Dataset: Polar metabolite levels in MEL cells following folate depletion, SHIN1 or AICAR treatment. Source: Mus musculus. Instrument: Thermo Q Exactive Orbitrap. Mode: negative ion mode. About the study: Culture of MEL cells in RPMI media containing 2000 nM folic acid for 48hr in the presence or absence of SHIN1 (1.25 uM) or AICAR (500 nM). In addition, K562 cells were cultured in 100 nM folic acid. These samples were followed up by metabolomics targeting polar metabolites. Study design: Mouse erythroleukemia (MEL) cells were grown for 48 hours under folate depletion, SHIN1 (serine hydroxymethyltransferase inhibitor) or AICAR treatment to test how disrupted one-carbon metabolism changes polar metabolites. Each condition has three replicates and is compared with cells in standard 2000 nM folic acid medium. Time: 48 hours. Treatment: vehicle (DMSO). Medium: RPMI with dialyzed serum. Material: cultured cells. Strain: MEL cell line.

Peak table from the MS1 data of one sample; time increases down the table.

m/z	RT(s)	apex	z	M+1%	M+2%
366.031	566	8.5e4	-	-	-
187.001	568	8.5e5	-	-	-
114.015	568	7.5e5	-	-	-
370.022	568	4.5e5	-	-	-
332.062	568	4.4e5	-	-	-
115.016	568	4.3e5	-	-	-
185.990	568	4.2e5	-	-	-
283.057	568	2.9e5	-	-	-
581.997	568	2.7e5	-	-	-
114.025	568	2.7e5	-	-	-
383.010	568	2.0e5	-	-	-
466.010	568	2.0e5	-	-	-
132.030	568	1.8e5	-	-	-
115.999	568	1.4e5	-	-	-
369.026	568	1.2e5	-	-	-
518.095	568	6.2e4	-	-	-
113.012	571	8.1e5	-	-	-
98.025	571	8.1e5	-	-	-
85.017	571	7.5e5	-	-	-
603.991	571	4.0e5	-	-	-
188.056	571	3.3e5	-	-	-
225.984	571	3.1e5	-	-	-
96.977	571	2.1e5	-	-	-
356.976	571	2.1e5	-	-	-
597.975	571	1.7e5	-	-	-
154.012	571	1.7e5	-	-	-
328.011	571	1.4e5	-	-	-
245.971	573	5.8e5	-	-	-
201.999	573	5.5e5	-	-	-
139.999	573	5.1e5	-	-	-
76.970	573	4.4e5	-	-	-
186.071	573	4.1e5	-	-	-
337.088	573	2.8e5	-	-	-
161.045	573	2.8e5	-	-	-
84.009	573	2.8e5	-	-	-
330.027	573	2.3e5	-	-	-
172.025	573	2.3e5	-	-	-
241.961	573	2.3e5	-	-	-
261.072	573	2.1e5	-	-	-
185.977	573	2.0e5	-	-	-
114.051	573	2.0e5	-	-	-
410.972	573	1.8e5	-	-	-
263.981	573	1.6e5	-	-	-
114.007	573	1.2e5	-	-	-
137.034	573	1.1e5	-	-	-
186.622	573	9.7e4	-	-	-
505.058	573	6.3e4	1	11	-
144.030	575	2.9e5	-	-	-
191.996	575	1.2e5	-	-	-
364.016	575	6.3e4	-	-	-
186.014	578	7.4e5	-	-	-
243.014	578	3.4e5	-	-	-
177.004	578	2.6e5	-	-	-
378.031	580	5.7e5	-	-	-
366.031	580	3.7e5	1	16	-
111.020	580	2.8e5	-	-	-
396.041	580	1.2e5	-	-	-
171.030	580	7.6e4	-	-	-
112.999	580	6.9e4	-	-	-
104.035	582	6.2e5	-	-	-
108.042	582	4.5e5	-	-	-
355.040	582	3.5e5	-	-	-
378.067	582	1.9e5	-	-	-
293.175	582	1.7e5	-	-	-
219.051	582	1.7e5	-	-	-
77.028	582	1.4e5	-	-	-
157.123	582	1.2e5	-	-	-
263.040	582	1.1e5	-	-	-
397.130	582	9.8e4	-	-	-
308.071	582	8.5e4	-	-	-
185.020	582	7.2e4	-	-	-
348.057	584	4.4e5	-	-	-
315.035	584	3.7e5	-	-	-
409.098	584	3.3e5	-	-	-
259.009	584	3.2e5	-	-	-
367.052	584	2.4e5	-	-	-
289.020	584	2.3e5	-	-	-
323.042	584	2.3e5	-	-	-
187.024	584	2.1e5	-	-	-
244.046	584	2.0e5	-	-	-
279.035	584	1.7e5	-	-	-
316.981	584	1.5e5	-	-	-
159.029	584	1.4e5	-	-	-
239.003	584	1.3e5	-	-	-
405.067	584	1.3e5	-	-	-
131.035	584	1.2e5	-	-	-
317.051	584	1.1e5	-	-	-
250.093	584	9.3e4	-	-	-
258.025	584	9.3e4	-	-	-
205.035	584	8.8e4	-	-	-
123.902	584	8.5e4	-	-	-
305.014	584	8.4e4	-	-	-
208.046	584	7.9e4	-	-	-
372.970	584	7.2e4	-	-	-
376.052	584	6.7e4	-	-	-
127.998	584	6.6e4	-	-	-
270.025	584	6.5e4	-	-	-
242.030	584	6.0e4	-	-	-
305.051	587	9.2e5	1	14	-
323.062	587	8.0e5	-	-	-
317.015	587	5.2e5	1	15	-
314.051	587	4.3e5	-	-	-
337.062	587	3.2e5	-	-	-
291.035	587	2.3e5	-	-	-
235.045	587	2.1e5	-	-	-
110.985	587	2.1e5	-	-	-
262.056	587	2.1e5	-	-	-
174.012	587	2.0e5	-	-	-
272.041	587	2.0e5	-	-	-
347.043	587	1.9e5	-	-	-
313.067	587	1.8e5	-	-	-
321.046	587	1.7e5	-	-	-
288.036	587	1.6e5	-	-	-
249.042	587	1.4e5	-	-	-
388.088	587	9.7e4	-	-	-
220.028	587	9.0e4	-	-	-
206.030	587	8.4e4	-	-	-
258.061	587	8.1e4	-	-	-
170.046	587	7.8e4	-	-	-
118.014	587	7.2e4	-	-	-
282.993	587	7.0e4	-	-	-
125.024	587	6.8e4	-	-	-
257.030	587	6.4e4	-	-	-
277.020	587	6.0e4	-	-	-
154.014	587	6.0e4	-	-	-
147.043	589	7.7e5	-	-	-
320.062	589	5.0e5	-	-	-
114.056	589	3.6e5	-	-	-
186.025	589	3.5e5	-	-	-
260.041	589	3.3e5	-	-	-
95.980	589	3.3e5	-	-	-
315.068	589	3.3e5	-	-	-
78.959	589	3.1e5	-	-	-
353.072	589	2.8e5	-	-	-
331.046	589	2.7e5	-	-	-
107.066	589	2.6e5	-	-	-
335.062	589	2.6e5	-	-	-
261.025	589	2.2e5	-	-	-
155.994	589	2.2e5	-	-	-
321.027	589	2.1e5	-	-	-
379.052	589	2.0e5	-	-	-
338.073	589	1.8e5	-	-	-
423.029	589	1.6e5	-	-	-
276.072	589	1.6e5	-	-	-
416.083	589	1.5e5	-	-	-
232.082	589	1.5e5	-	-	-
151.056	589	1.5e5	-	-	-
331.055	589	1.4e5	-	-	-
217.035	589	1.4e5	-	-	-
286.056	589	1.3e5	-	-	-
310.020	589	1.3e5	-	-	-
172.061	589	1.1e5	-	-	-
281.248	589	1.1e5	-	-	-
308.062	589	1.1e5	-	-	-
170.009	589	1.0e5	-	-	-
192.051	589	9.8e4	-	-	-
215.019	589	9.7e4	-	-	-
285.025	589	9.3e4	-	-	-
307.066	589	8.5e4	-	-	-
371.073	589	8.5e4	-	-	-
206.025	589	8.4e4	-	-	-
372.057	589	7.9e4	-	-	-
256.046	589	7.9e4	-	-	-
217.046	589	6.4e4	-	-	-
124.040	589	6.0e4	-	-	-
341.062	589	6.0e4	-	-	-
512.051	591	3.2e5	1	21	10
202.003	591	3.2e5	-	-	-
201.051	591	2.7e5	-	-	-
300.072	591	2.6e5	-	-	-
339.057	591	2.5e5	-	-	-
278.057	591	2.4e5	1	16	40
346.041	591	2.2e5	-	-	-
184.001	591	1.9e5	-	-	-
326.073	591	1.9e5	-	-	-
351.093	591	1.7e5	-	-	-
288.072	591	1.6e5	-	-	-
221.030	591	1.5e5	-	-	-
335.073	591	1.5e5	-	-	-
265.056	591	1.4e5	-	-	-
228.051	591	1.4e5	-	-	-
232.046	591	1.3e5	-	-	-
142.051	591	1.2e5	-	-	-
324.065	591	1.2e5	-	-	-
129.032	591	1.1e5	-	-	-
360.057	591	1.0e5	-	-	-
432.078	591	9.9e4	-	-	-
322.047	591	9.6e4	-	-	-
278.068	591	9.5e4	-	-	-
100.040	591	9.0e4	-	-	-
287.004	591	8.7e4	-	-	-
122.985	594	4.4e5	-	-	-
351.057	594	3.6e5	1	19	-
152.012	594	2.8e5	-	-	-
168.043	594	2.0e5	-	-	-
146.093	594	2.0e5	-	-	-
223.045	594	2.0e5	-	-	-
218.067	594	1.8e5	-	-	-
95.962	594	1.8e5	-	-	-
203.535	594	1.5e5	-	-	-
